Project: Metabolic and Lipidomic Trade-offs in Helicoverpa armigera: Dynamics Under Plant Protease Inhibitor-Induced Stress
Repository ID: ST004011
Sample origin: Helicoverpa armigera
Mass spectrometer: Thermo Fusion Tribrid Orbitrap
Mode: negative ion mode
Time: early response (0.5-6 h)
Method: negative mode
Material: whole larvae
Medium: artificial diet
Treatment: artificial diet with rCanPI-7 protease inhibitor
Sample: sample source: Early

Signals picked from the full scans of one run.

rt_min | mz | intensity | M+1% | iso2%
8.42 | 527.871 | 1.0e4 | - | -
8.42 | 725.876 | 9.9e3 | - | -
8.42 | 298.887 | 9.6e3 | - | -
8.42 | 1139.421 | 9.5e3 | - | -
8.45 | 374.906 | 8.9e4 | - | -
8.45 | 306.919 | 8.1e4 | - | -
8.45 | 536.884 | 3.8e4 | - | -
8.45 | 428.187 | 2.8e4 | 29 | -
8.45 | 376.904 | 2.8e4 | - | -
8.45 | 455.102 | 2.7e4 | - | -
8.45 | 333.938 | 1.8e4 | - | -
8.45 | 563.432 | 1.3e4 | - | -
8.45 | 607.470 | 1.2e4 | - | -
8.45 | 622.793 | 1.0e4 | - | -
8.45 | 265.951 | 1.0e4 | - | -
8.45 | 664.426 | 9.9e3 | - | -
8.48 | 505.332 | 7.4e4 | 33 | -
8.48 | 627.440 | 5.6e4 | 39 | 22
8.48 | 666.454 | 4.7e4 | 52 | -
8.48 | 1081.462 | 3.9e4 | 54 | -
8.48 | 361.163 | 3.1e4 | - | -
8.48 | 381.195 | 2.2e4 | - | -
8.48 | 654.459 | 2.0e4 | - | -
8.48 | 332.922 | 1.6e4 | - | -
8.48 | 599.362 | 1.3e4 | - | -
8.48 | 643.480 | 1.2e4 | - | -
8.48 | 257.052 | 1.0e4 | - | -
8.51 | 387.114 | 6.2e4 | 14 | -
8.51 | 399.184 | 5.6e4 | 21 | -
8.51 | 747.516 | 5.1e4 | 42 | -
8.51 | 309.171 | 4.9e4 | 16 | -
8.51 | 807.524 | 4.1e4 | 62 | -
8.51 | 238.932 | 4.1e4 | - | -
8.51 | 473.283 | 2.8e4 | 31 | -
8.51 | 746.499 | 2.4e4 | 35 | -
8.51 | 710.485 | 2.3e4 | 37 | -
8.51 | 461.144 | 2.3e4 | - | -
8.51 | 329.270 | 2.1e4 | - | -
8.51 | 236.105 | 2.0e4 | - | -
8.51 | 609.474 | 2.0e4 | 41 | -
